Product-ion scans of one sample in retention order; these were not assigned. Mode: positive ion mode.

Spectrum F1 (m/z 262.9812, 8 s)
TOP: [104.9930; 262.9802]
HIGH: [143.0547; 161.0646; 203.1113]
MID: [101.0117; 101.9469; 143.0149; 203.0719]
LOW: [83.0028]

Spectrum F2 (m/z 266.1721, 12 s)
TOP: [149.0192; 150.0225]
HIGH: [164.9995]
MID: [181.0099; 206.0825]

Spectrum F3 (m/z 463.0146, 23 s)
TOP: [135.0019; 299.0079]
HIGH: [463.0135]
MID: [186.9937; 217.0052; 217.0794; 268.9998; 299.0849; 299.1202; 342.0140; 381.0863; 402.9356]

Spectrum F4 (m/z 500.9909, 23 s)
TOP: [186.9934; 268.9977; 500.9914]
HIGH: [104.9919; 254.9822; 418.9886; 433.0032]
MID: [172.9778; 255.0705; 336.9847; 337.0769; 351.0018; 419.0805]

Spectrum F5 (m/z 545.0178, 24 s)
TOP: [299.0079; 545.0181]
HIGH: [135.0022; 217.0793; 381.0857; 463.0142]
MID: [186.9937; 217.0036; 268.9988; 299.0825; 381.0134; 484.9376]

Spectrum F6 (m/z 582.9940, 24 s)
TOP: [186.9935; 268.9971]
HIGH: [104.9923; 254.9812; 255.0744; 337.0742; 418.9890; 433.0029; 500.9886; 515.0139; 523.0097; 583.0003]
MID: [172.9787; 173.0157; 255.1003; 273.0775; 336.9977; 337.0213; 419.0205; 419.0672; 419.0764; 501.0062; 501.0650; 564.9674]

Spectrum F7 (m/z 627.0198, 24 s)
TOP: [299.0079; 627.0172]
HIGH: [135.0022; 217.0805; 268.9966; 299.0815; 381.0870; 463.0141; 545.0166; 545.0915]
MID: [186.9952; 217.0045; 299.1190; 381.0118; 381.1278; 402.9271; 433.0058; 463.0896; 463.1305; 466.9582; 548.9660]

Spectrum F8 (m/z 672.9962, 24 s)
TOP: [344.9841; 508.9898]
HIGH: [262.9794; 672.9938]
MID: [426.9861; 590.9918; 591.1049]

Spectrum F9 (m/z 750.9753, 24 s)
TOP: [268.9973; 433.0030; 750.9745]
HIGH: [186.9945; 515.0062]
MID: [351.0002; 422.9619; 586.9696; 668.9731]

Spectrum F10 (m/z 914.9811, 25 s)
TOP: [433.0041; 914.9823]
HIGH: [268.9973; 515.0057; 597.0081; 750.9707]
MID: [186.9944; 350.9996; 586.9683; 668.9697; 679.0122; 832.9827]
LOW: [679.2863]

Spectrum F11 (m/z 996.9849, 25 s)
TOP: [515.0061; 996.9855]
HIGH: [268.9974; 433.0035; 679.0102; 832.9756]
MID: [351.0020; 597.0071; 668.9692; 751.0093]
LOW: [186.9929; 586.9744; 750.9722; 876.9734]

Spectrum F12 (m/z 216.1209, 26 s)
TOP: [216.1194]
HIGH: [198.0883]
MID: [172.0921; 180.0772]
LOW: [134.0175; 135.1144; 157.0221; 180.0576; 198.1470; 199.0938; 199.1296]

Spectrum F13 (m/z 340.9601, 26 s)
TOP: [258.9575; 340.9583]
HIGH: [104.9923; 259.1259]
MID: [64.9785; 152.0667; 165.0720; 167.0489; 167.0708; 176.9883; 229.0368; 243.1094; 263.0093; 271.9612; 281.1246]

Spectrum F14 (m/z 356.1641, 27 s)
TOP: [356.1677]
HIGH: [253.1409]
MID: [69.0312; 212.1000; 243.1230]
LOW: [88.9741; 128.9509; 167.0526]

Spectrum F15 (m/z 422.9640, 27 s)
TOP: [186.9940; 422.9608]
HIGH: [104.9925]
MID: [258.9703; 340.9690]

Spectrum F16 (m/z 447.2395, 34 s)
TOP: [447.2448]
HIGH: [59.0619]
MID: [106.0745; 133.0638; 388.1853]
LOW: [60.0669; 60.0825; 105.0727; 119.0866; 297.1308; 298.9521; 327.0088; 428.8895; 429.1804; 430.1918]

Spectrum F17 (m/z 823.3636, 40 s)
TOP: [437.1917]
HIGH: [409.1627; 823.3644]

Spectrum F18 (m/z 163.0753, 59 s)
TOP: [105.0339; 163.0728]
HIGH: [77.0420; 105.0445]
MID: [51.0263; 53.0420]

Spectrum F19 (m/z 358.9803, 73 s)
TOP: [358.9791]
HIGH: [116.0521; 298.9521]
MID: [88.0210; 149.0218; 216.9491; 229.9739; 239.9682; 256.9630; 257.9679; 301.1385; 316.9653; 342.0937]
LOW: [59.9914; 98.9818; 128.9559; 134.0029; 140.9611; 211.9572; 230.0444; 257.1264; 275.9772; 280.9333; 283.0347; 298.8497; 299.2012; 317.0000; 340.8913]

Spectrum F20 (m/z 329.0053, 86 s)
TOP: [98.9841; 329.0036]
HIGH: [174.9913; 252.9971]
MID: [80.9725; 102.1274; 128.9532; 153.0709; 171.0788; 176.9875; 181.0798; 183.0580; 187.1115; 227.1410; 247.0040; 250.9983; 255.1185; 268.2624]

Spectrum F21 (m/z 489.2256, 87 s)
TOP: [489.2254]
HIGH: [105.0694; 369.1681]
MID: [119.0487; 293.1023; 383.1432; 428.8638; 429.1957]
LOW: [203.1046; 233.1142; 249.1086; 265.1059; 368.8436; 429.1482]

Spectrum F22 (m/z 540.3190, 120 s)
TOP: [540.3166]
HIGH: [104.1068; 473.2596]
MID: [146.9816; 203.0067; 262.0790; 327.1992; 327.2869; 338.9343; 433.1994; 489.2285]
LOW: [71.0868; 133.0851; 162.9458; 238.8757; 264.8919; 294.9005; 309.2116; 377.1758; 445.2000; 451.2040; 488.7604; 510.7813; 523.3974]

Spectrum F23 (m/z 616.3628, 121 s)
TOP: [616.3594]
HIGH: [534.3428]
MID: [100.1133; 104.1067; 119.0826; 262.0767; 343.1761; 416.2537; 453.2307; 473.2613; 475.2684; 491.2237; 517.2570; 533.3401]
LOW: [213.1106; 397.1994; 425.3251; 441.3194; 451.2280; 453.3575; 474.2674; 503.1565; 517.2816; 532.3375; 554.3099; 555.3188; 581.4061]

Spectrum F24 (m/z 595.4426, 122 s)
TOP: [595.4415]
HIGH: [86.0976]
MID: [184.0722; 451.2162]
LOW: [71.0746; 104.1050; 198.0886; 510.3555; 524.3707; 532.3383]

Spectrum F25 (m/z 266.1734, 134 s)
TOP: [266.1721]
HIGH: [150.0249]
MID: [115.0767; 149.0237; 249.1696]
LOW: [149.0319]

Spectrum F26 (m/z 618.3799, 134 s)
TOP: [618.3810]
HIGH: [88.1120]
MID: [531.2745]
LOW: [88.0805; 119.0870; 411.1916; 533.3430]

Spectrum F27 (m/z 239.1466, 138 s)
TOP: [163.0744]
HIGH: [89.0615; 105.0338; 239.1496]
MID: [59.0531; 102.1259; 119.0832; 133.0839; 151.0956; 178.9658; 198.9904; 222.1553]

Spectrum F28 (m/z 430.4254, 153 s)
TOP: [430.4233]
MID: [311.2932]
LOW: [72.0814; 88.0736; 88.1136; 298.3463; 310.3000; 370.9069; 413.1753]

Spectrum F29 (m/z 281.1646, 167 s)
TOP: [149.0225; 150.0258; 151.0271]
MID: [121.0281; 205.0870; 206.0871; 207.0900; 281.1674]

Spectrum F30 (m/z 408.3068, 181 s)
TOP: [221.1734; 250.1768; 408.3073]
HIGH: [195.1214; 266.1712; 362.3006; 391.3410]
MID: [81.0191; 89.0586; 94.0260; 133.0850; 149.0236; 150.0879; 164.1047; 178.1189; 192.1344; 206.1492; 220.1655; 248.1575; 278.2081; 406.2913]

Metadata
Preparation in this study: Serum lipid extraction.
Study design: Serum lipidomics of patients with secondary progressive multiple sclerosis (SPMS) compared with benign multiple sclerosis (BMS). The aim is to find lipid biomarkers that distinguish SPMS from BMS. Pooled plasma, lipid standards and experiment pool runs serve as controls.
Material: lipid standards
Method: LC-QTOF positive mode
Run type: standard
Project: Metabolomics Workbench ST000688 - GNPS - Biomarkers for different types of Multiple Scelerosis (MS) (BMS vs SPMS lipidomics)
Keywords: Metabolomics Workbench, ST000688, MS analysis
